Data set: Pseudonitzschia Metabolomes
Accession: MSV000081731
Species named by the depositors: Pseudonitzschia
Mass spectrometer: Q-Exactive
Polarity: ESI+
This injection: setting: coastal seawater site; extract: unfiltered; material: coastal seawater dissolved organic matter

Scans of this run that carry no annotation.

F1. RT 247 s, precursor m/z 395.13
{"ions": [[109.065, 237], [123.081, 201], [143.086, 212], [147.080, 190], [157.102, 243], [159.081, 252], [169.102, 189], [171.117, 193], [175.076, 249], [177.091, 188], [183.117, 234], [185.096, 197], [199.112, 216], [213.128, 216], [215.108, 275], [225.128, 195], [241.123, 291], [243.102, 309], [257.117, 261], [271.097, 263], [271.132, 293], [285.113, 308], [285.149, 203], [303.125, 303], [313.107, 332], [313.144, 371], [331.118, 473], [331.153, 363], [335.113, 246], [349.090, 222], [349.130, 356], [359.112, 310], [359.154, 314], [377.129, 515], [377.168, 240], [395.128, 999]]}

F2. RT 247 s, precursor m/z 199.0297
{"ions": [[78.997, 39], [97.008, 180], [106.992, 410], [125.003, 999], [158.003, 448], [176.014, 294]]}

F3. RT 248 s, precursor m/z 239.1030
{"ions": [[105.070, 29], [109.065, 24], [119.086, 25], [133.065, 23], [133.076, 103], [133.101, 33], [135.081, 28], [137.071, 22], [147.055, 47], [147.081, 35], [151.076, 32], [161.071, 260], [161.096, 30], [165.091, 27], [175.075, 33], [175.112, 34], [179.082, 147], [179.106, 47], [180.090, 44], [189.066, 33], [193.099, 73], [193.122, 38], [203.108, 21], [207.077, 708], [221.093, 547], [221.116, 39], [239.104, 999]]}

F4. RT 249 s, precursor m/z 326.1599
{"ions": [[80.050, 190], [95.086, 184], [105.070, 64], [119.086, 95], [133.101, 177], [140.071, 169], [147.117, 85], [157.102, 77], [161.096, 150], [166.087, 126], [173.096, 78], [174.128, 63], [175.112, 178], [191.107, 68], [202.123, 184], [203.107, 169], [205.123, 82], [207.139, 126], [220.133, 101], [230.118, 75], [234.149, 69], [248.127, 122], [262.108, 103], [262.144, 236], [266.103, 67], [280.120, 112], [280.154, 946], [281.150, 63], [290.105, 83], [291.123, 96], [294.133, 97], [302.947, 164], [308.114, 231], [308.149, 210], [309.132, 109], [326.161, 999]]}

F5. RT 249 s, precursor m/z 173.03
{"ions": [[99.003, 113], [122.019, 650], [132.004, 201], [149.941, 34], [150.014, 999]]}

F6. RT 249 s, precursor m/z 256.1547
{"ions": [[83.049, 40], [91.054, 45], [96.081, 597], [97.065, 62], [109.065, 47], [111.044, 45], [114.092, 999], [129.091, 293], [146.118, 37], [178.086, 65], [178.123, 188], [180.139, 76], [192.102, 37], [196.098, 64], [206.082, 59], [206.118, 437], [210.113, 107], [224.093, 34], [224.128, 395], [228.160, 375], [232.938, 42], [233.060, 49], [233.097, 32], [238.108, 60], [238.145, 56], [239.129, 36]]}

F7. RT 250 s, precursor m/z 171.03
{"ions": [[78.997, 96], [97.008, 760], [102.013, 34], [120.024, 451], [130.008, 568], [148.019, 999]]}

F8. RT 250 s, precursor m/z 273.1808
{"ions": [[96.081, 579], [97.065, 51], [100.076, 114], [111.044, 91], [114.091, 999], [128.071, 192], [129.091, 440], [146.118, 147], [178.123, 154], [180.139, 85], [206.118, 533], [208.955, 33], [224.129, 886], [228.160, 373], [242.139, 46], [256.155, 992], [273.182, 163]]}

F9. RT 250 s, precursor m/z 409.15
{"ions": [[86.097, 217], [107.050, 186], [135.081, 211], [147.081, 214], [159.081, 223], [171.117, 196], [173.097, 192], [183.118, 201], [185.096, 233], [187.112, 213], [197.096, 221], [199.112, 270], [211.112, 217], [213.128, 218], [215.107, 220], [229.123, 195], [243.101, 189], [253.123, 198], [257.117, 201], [271.133, 211], [281.117, 192], [283.132, 194], [285.112, 216], [299.128, 380], [317.140, 239], [327.123, 373], [331.121, 255], [345.096, 196], [345.135, 532], [355.120, 187], [359.120, 201], [363.104, 258], [363.146, 234], [373.131, 440], [391.141, 571], [409.151, 999]]}

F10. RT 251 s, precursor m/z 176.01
{"ions": [[78.997, 47], [97.008, 262], [106.992, 381], [125.003, 999], [148.019, 61], [158.003, 227], [166.029, 33], [176.014, 153]]}

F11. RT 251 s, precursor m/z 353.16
{"ions": [[109.065, 362], [133.101, 297], [145.101, 293], [157.101, 440], [161.096, 381], [163.075, 268], [171.116, 288], [173.096, 352], [185.096, 280], [187.112, 328], [199.112, 290], [201.091, 391], [203.107, 332], [215.107, 368], [217.122, 296], [229.086, 329], [229.122, 525], [243.101, 351], [243.138, 330], [245.117, 335], [247.095, 332], [261.112, 372], [271.097, 307], [271.133, 554], [275.093, 269], [289.108, 638], [289.144, 805], [299.128, 275], [307.118, 380], [307.156, 322], [317.102, 321], [317.140, 533], [321.143, 274], [335.113, 748], [335.152, 907], [353.163, 999]]}

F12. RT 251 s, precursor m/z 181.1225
{"ions": [[79.054, 53], [81.034, 35], [81.070, 36], [83.049, 333], [93.070, 58], [95.049, 114], [97.065, 165], [107.049, 74], [107.086, 63], [111.969, 37], [121.065, 58], [121.101, 105], [125.060, 939], [135.081, 46], [135.117, 48], [145.101, 87], [163.112, 999], [164.071, 37], [181.122, 401]]}

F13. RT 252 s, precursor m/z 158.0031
{"ions": [[78.997, 102], [97.008, 481], [106.992, 492], [125.002, 999]]}

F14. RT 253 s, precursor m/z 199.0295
{"ions": [[78.997, 39], [97.008, 178], [106.992, 414], [125.003, 999], [158.003, 443], [176.014, 284]]}

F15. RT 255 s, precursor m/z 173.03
{"ions": [[99.003, 111], [122.019, 643], [132.004, 192], [149.941, 34], [150.014, 999]]}

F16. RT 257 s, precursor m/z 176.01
{"ions": [[78.997, 49], [97.008, 259], [106.992, 382], [125.003, 999], [148.019, 58], [158.003, 234], [166.029, 34], [176.014, 157]]}

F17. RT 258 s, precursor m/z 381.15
{"ions": [[109.065, 305], [119.086, 293], [125.060, 298], [143.086, 289], [145.101, 317], [157.101, 406], [159.081, 303], [159.117, 290], [171.117, 340], [183.117, 307], [185.096, 288], [187.112, 307], [199.112, 331], [201.091, 354], [211.112, 405], [213.128, 320], [215.107, 373], [229.122, 517], [243.101, 450], [243.138, 291], [253.123, 294], [257.117, 376], [271.134, 412], [289.145, 333], [299.128, 579], [303.125, 311], [317.103, 395], [317.139, 773], [327.123, 310], [335.114, 427], [335.148, 496], [345.134, 699], [349.140, 334], [363.110, 413], [363.149, 856], [381.156, 999]]}

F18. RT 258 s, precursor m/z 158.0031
{"ions": [[78.997, 95], [97.008, 464], [106.992, 483], [125.002, 999]]}

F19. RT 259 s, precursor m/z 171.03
{"ions": [[78.997, 91], [83.086, 167], [97.008, 756], [107.086, 41], [120.024, 442], [125.096, 35], [130.008, 561], [148.019, 999]]}

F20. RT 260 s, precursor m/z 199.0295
{"ions": [[78.997, 37], [97.008, 181], [106.992, 411], [125.003, 999], [148.019, 31], [158.003, 464], [176.013, 300]]}

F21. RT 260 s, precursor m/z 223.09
{"ions": [[97.065, 36], [163.112, 85], [166.971, 66], [167.071, 108], [176.981, 62], [178.971, 999], [194.966, 162], [196.982, 47], [199.997, 61], [205.121, 30]]}

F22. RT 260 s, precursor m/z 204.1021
{"ions": [[75.044, 195], [130.065, 999], [141.091, 32], [160.087, 33], [204.102, 522]]}

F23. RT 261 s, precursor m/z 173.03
{"ions": [[99.003, 116], [122.019, 651], [132.004, 196], [149.941, 32], [150.014, 999]]}

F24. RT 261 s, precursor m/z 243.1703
{"ions": [[81.070, 110], [98.097, 378], [99.081, 96], [100.076, 62], [111.044, 55], [116.107, 133], [128.071, 89], [164.144, 33], [198.149, 640], [208.134, 38], [226.144, 999], [243.171, 82]]}

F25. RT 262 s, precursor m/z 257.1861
{"ions": [[81.070, 59], [98.097, 999], [100.076, 59], [111.044, 46], [128.071, 86], [180.138, 51], [208.133, 211], [212.165, 108], [222.149, 52], [225.160, 55], [240.160, 153]]}

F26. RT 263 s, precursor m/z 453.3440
{"ions": [[96.081, 125], [113.107, 57], [114.092, 310], [209.165, 362], [226.192, 100], [227.176, 46], [228.160, 87], [321.265, 24], [322.249, 360], [339.276, 42], [340.261, 46], [435.334, 679], [453.344, 999]]}

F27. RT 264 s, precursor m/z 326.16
{"ions": [[95.086, 336], [119.086, 125], [123.081, 70], [133.065, 71], [133.101, 104], [138.055, 103], [147.081, 94], [150.078, 247], [151.083, 194], [152.071, 86], [157.101, 80], [161.096, 194], [165.091, 90], [173.097, 71], [175.112, 296], [191.107, 86], [193.122, 140], [202.122, 164], [203.107, 266], [217.123, 73], [230.118, 120], [234.150, 78], [248.128, 228], [262.109, 70], [262.144, 73], [266.139, 148], [280.120, 98], [280.155, 478], [291.122, 107], [294.134, 167], [302.945, 194], [308.114, 212], [308.150, 208], [309.134, 153], [320.957, 73], [326.162, 999]]}

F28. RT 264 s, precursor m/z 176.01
{"ions": [[78.997, 47], [97.008, 260], [106.992, 382], [125.003, 999], [148.019, 59], [158.003, 226], [166.029, 37], [176.014, 157]]}

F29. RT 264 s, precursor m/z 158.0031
{"ions": [[78.997, 95], [97.008, 445], [106.992, 473], [125.002, 999]]}

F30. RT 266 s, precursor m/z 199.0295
{"ions": [[78.997, 36], [97.008, 177], [106.992, 408], [125.003, 999], [158.003, 451], [176.013, 292]]}

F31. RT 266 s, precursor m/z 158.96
{"ions": [[78.997, 87], [88.969, 57], [90.948, 77], [97.008, 584], [106.992, 382], [107.951, 57], [107.995, 114], [108.958, 31], [114.972, 49], [125.003, 999], [125.961, 106], [126.006, 307], [128.951, 317], [135.946, 162], [146.961, 287], [153.956, 143]]}

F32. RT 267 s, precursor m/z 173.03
{"ions": [[99.003, 111], [122.019, 641], [132.004, 200], [150.014, 999]]}

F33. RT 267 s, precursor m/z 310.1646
{"ions": [[94.065, 64], [96.081, 41], [105.070, 32], [121.065, 39], [132.081, 158], [143.034, 61], [160.076, 44], [164.071, 106], [178.087, 400], [181.086, 51], [192.102, 215], [206.081, 78], [218.118, 34], [220.097, 37], [238.108, 999], [246.114, 58], [248.128, 33], [264.124, 40], [292.118, 95], [292.156, 38], [310.165, 270]]}

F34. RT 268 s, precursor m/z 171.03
{"ions": [[78.997, 93], [97.008, 750], [102.013, 32], [120.024, 456], [130.008, 551], [148.019, 999]]}

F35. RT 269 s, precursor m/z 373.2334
{"ions": [[79.055, 49], [81.070, 43], [95.049, 46], [97.065, 153], [100.112, 123], [109.065, 49], [111.044, 69], [114.092, 685], [119.086, 56], [123.080, 47], [125.060, 55], [128.071, 157], [133.102, 42], [135.081, 45], [140.071, 58], [145.101, 40], [147.117, 37], [173.096, 41], [177.092, 39], [182.155, 279], [185.039, 54], [210.149, 999], [213.034, 230], [227.176, 61], [228.160, 259], [242.139, 89], [245.059, 34], [245.186, 43], [294.942, 66], [326.966, 37], [337.127, 44], [337.212, 330], [340.947, 132], [355.224, 273]]}

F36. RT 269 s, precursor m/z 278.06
{"ions": [[193.044, 339], [209.039, 580], [219.023, 60], [237.034, 999]]}

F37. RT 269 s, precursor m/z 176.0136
{"ions": [[78.997, 47], [97.008, 260], [106.992, 380], [125.003, 999], [148.019, 62], [158.003, 232], [166.029, 38], [176.014, 162]]}

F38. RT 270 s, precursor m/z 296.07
{"ions": [[117.092, 39], [193.044, 125], [209.039, 251], [219.024, 52], [232.056, 33], [237.034, 999], [250.066, 51], [251.185, 35], [255.081, 30], [273.091, 34], [278.104, 36], [278.140, 58]]}

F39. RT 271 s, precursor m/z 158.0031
{"ions": [[78.997, 104], [97.008, 469], [106.992, 482], [125.002, 999]]}

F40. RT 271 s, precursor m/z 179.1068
{"ions": [[79.054, 21], [81.070, 20], [91.054, 69], [93.070, 85], [95.049, 41], [97.991, 35], [105.070, 119], [107.086, 234], [109.065, 27], [109.101, 25], [113.964, 27], [116.002, 34], [119.049, 24], [119.086, 57], [121.065, 45], [123.045, 17], [128.951, 16], [133.065, 27], [133.101, 525], [135.117, 26], [136.046, 50], [137.060, 29], [137.096, 31], [146.962, 17], [151.112, 35], [161.096, 289], [179.107, 999]]}
